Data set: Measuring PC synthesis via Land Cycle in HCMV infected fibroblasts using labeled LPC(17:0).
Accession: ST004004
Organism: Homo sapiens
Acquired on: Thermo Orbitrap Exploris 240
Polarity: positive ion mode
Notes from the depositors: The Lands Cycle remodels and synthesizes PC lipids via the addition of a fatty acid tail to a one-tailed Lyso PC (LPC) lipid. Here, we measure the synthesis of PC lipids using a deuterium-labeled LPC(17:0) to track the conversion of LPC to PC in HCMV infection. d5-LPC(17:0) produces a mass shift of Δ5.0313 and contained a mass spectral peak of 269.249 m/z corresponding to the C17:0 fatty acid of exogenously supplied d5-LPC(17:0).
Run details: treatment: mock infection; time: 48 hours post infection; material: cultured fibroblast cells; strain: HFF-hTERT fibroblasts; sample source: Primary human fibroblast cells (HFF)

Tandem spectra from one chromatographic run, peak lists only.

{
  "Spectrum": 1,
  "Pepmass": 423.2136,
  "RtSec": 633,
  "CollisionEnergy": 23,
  "productMz": [58.9331,64.0309,89.0596,165.1810,167.1850,282.0534,323.3483,423.2139],
  "intensity": [16,15,22,15,14,16,15,1000]
}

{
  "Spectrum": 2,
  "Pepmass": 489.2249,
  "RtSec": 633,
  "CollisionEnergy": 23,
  "productMz": [64.9148,121.9406,167.9830,327.7587,339.8253,372.1606,377.1886,418.9929,483.4255,489.2251],
  "intensity": [13,14,15,15,15,14,18,16,14,1000]
}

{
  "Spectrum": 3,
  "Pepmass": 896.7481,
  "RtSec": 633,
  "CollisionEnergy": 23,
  "productMz": [102.1276,184.0733,246.9547,281.3364,329.2958,470.5405,499.8232,556.3685,599.5013,896.7426],
  "intensity": [1000,60,60,69,69,67,65,60,178,295]
}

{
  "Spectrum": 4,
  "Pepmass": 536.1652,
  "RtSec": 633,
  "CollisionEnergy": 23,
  "productMz": [77.9369,171.1713,273.1245,281.0508,294.1505,299.0616,389.0017,415.0352,503.1045,522.1776],
  "intensity": [185,187,183,332,191,1000,250,406,239,201]
}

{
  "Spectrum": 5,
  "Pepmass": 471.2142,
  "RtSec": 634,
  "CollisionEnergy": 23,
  "productMz": [77.0596,79.0824,124.0664,124.1580,163.0194,235.7354,346.9519,361.1476,471.2142],
  "intensity": [44,53,45,50,49,54,53,46,1000]
}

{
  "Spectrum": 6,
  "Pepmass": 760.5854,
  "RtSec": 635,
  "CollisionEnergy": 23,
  "productMz": [184.0732,281.0509,299.0613,300.0617,301.0584,417.0349,429.0894,431.0863,505.1048,760.5824],
  "intensity": [1000,131,342,183,215,123,125,235,181,259]
}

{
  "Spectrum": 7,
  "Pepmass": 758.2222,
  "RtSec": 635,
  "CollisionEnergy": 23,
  "productMz": [184.0731,221.0845,239.0953,281.0510,299.0616,355.0698,359.0283,415.0365,429.0884,503.1068],
  "intensity": [284,129,160,351,1000,423,357,410,576,540]
}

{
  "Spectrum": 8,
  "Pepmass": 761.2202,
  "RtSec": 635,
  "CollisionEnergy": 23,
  "productMz": [184.0733,299.0628,300.0617,301.0600,356.0713,432.0892,505.1072,506.1057],
  "intensity": [1000,79,55,62,42,44,48,69]
}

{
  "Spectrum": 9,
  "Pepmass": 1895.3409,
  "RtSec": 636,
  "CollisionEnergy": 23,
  "productMz": [285.4929,364.0350,600.1848,852.4244,1199.8270,1265.0446,1552.7346,1872.4353],
  "intensity": [866,893,786,829,832,1000,905,913]
}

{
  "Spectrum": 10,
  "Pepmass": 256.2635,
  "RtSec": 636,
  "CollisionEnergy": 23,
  "productMz": [256.1856,256.2632],
  "intensity": [9,1000]
}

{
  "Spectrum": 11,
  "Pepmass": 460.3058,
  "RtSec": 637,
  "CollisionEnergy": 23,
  "productMz": [123.8759,134.9277,157.0374,173.0116,300.1613],
  "intensity": [989,1000,928,936,930]
}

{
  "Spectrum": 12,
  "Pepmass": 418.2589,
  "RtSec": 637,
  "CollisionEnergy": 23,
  "productMz": [50.9832,129.9884,161.1450,168.8133,373.7460],
  "intensity": [893,1000,938,940,925]
}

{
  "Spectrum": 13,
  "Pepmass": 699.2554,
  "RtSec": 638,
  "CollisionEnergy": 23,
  "productMz": [102.1276,239.0951,370.1216,397.3312,425.3617,453.3938,509.4561,510.4598,537.4883,643.5897],
  "intensity": [1000,258,208,265,203,164,464,202,440,226]
}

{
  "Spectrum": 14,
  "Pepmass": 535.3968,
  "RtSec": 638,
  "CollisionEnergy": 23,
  "productMz": [281.0522,299.0617,299.2537,303.9745,310.2579,364.3571,415.0358,535.3966],
  "intensity": [27,39,14,16,16,15,17,1000]
}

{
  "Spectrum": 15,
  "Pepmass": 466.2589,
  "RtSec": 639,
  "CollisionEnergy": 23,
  "productMz": [100.0843,166.1676,221.7589,286.8300,381.1656],
  "intensity": [955,841,935,909,1000]
}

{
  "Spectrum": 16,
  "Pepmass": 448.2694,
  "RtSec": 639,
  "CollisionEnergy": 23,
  "productMz": [77.0875,125.8393,204.9524,277.0778,420.2202,430.1487],
  "intensity": [587,488,567,555,514,1000]
}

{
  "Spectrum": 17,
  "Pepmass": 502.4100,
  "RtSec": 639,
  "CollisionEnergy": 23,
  "productMz": [108.8773,149.0448,168.9810,199.2306,281.0512,299.0620,303.7691,313.7318,322.9859,415.0366],
  "intensity": [256,380,251,265,289,1000,237,225,240,503]
}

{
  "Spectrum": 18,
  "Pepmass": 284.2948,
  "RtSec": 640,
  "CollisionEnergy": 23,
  "productMz": [284.2946],
  "intensity": [1000]
}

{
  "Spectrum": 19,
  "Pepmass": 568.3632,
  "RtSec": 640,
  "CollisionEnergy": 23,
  "productMz": [122.9843,290.1335,313.7950,428.4166,483.2727],
  "intensity": [667,685,697,646,1000]
}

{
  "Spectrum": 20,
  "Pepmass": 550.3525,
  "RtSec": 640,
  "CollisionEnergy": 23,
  "productMz": [64.0303,65.0865,68.9200,71.9263,198.7643,375.1768,403.1430,426.7848],
  "intensity": [870,816,842,860,854,997,908,1000]
}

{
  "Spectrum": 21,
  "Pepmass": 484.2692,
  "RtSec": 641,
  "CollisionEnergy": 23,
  "productMz": [65.9915,89.0597,107.9669,120.1082,133.0858,177.1119,327.2012,399.1782,467.3576,484.2745],
  "intensity": [75,105,134,79,200,98,77,206,218,1000]
}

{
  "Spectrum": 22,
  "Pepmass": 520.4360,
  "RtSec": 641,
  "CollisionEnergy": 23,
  "productMz": [64.0096,115.1484,202.0656,217.0833,304.0239,389.6887,396.2934,475.0385,481.1255],
  "intensity": [671,573,1000,588,604,783,592,589,598]
}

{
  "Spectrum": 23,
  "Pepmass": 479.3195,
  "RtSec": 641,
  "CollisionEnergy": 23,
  "productMz": [84.9102,104.9485,138.1290,198.9996],
  "intensity": [1000,929,864,855]
}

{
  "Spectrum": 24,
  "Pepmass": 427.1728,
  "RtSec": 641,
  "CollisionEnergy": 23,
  "productMz": [113.8827,159.8095,333.7136,370.1750,392.4482,427.1723],
  "intensity": [32,27,28,27,29,1000]
}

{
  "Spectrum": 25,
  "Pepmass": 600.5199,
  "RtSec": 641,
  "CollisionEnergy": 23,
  "productMz": [79.0782,86.8962,101.8961,117.0826,133.0861,145.9918,205.9347,415.2523,511.9292],
  "intensity": [557,635,532,594,1000,581,663,754,647]
}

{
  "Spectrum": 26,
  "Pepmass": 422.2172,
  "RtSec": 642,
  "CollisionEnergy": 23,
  "productMz": [50.9966,87.0308,146.1852,229.2587],
  "intensity": [584,747,755,1000]
}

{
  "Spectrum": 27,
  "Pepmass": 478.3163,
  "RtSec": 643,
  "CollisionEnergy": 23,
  "productMz": [86.8941,108.1057,172.9367,193.0689,209.0926,210.8630,259.7992,417.0058,454.4942],
  "intensity": [938,882,898,897,813,890,773,795,1000]
}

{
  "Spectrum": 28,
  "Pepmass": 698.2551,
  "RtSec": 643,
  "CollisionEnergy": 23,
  "productMz": [102.1276,221.0847,239.0950,295.1027,369.1218,397.3293,425.3625,481.4268,509.4558,537.4871],
  "intensity": [1000,434,563,765,523,292,250,262,884,433]
}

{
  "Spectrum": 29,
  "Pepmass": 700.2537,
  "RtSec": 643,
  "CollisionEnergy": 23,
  "productMz": [102.1278,115.0029,118.0804,190.0835,202.0888,297.1016,320.3452,510.4588,641.4152,643.5876],
  "intensity": [1000,323,367,283,610,308,324,517,324,533]
}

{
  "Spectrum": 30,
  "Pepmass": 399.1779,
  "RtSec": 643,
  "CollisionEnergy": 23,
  "productMz": [116.1070,134.1176,380.3526,381.3549,399.1778],
  "intensity": [9,21,11,13,1000]
}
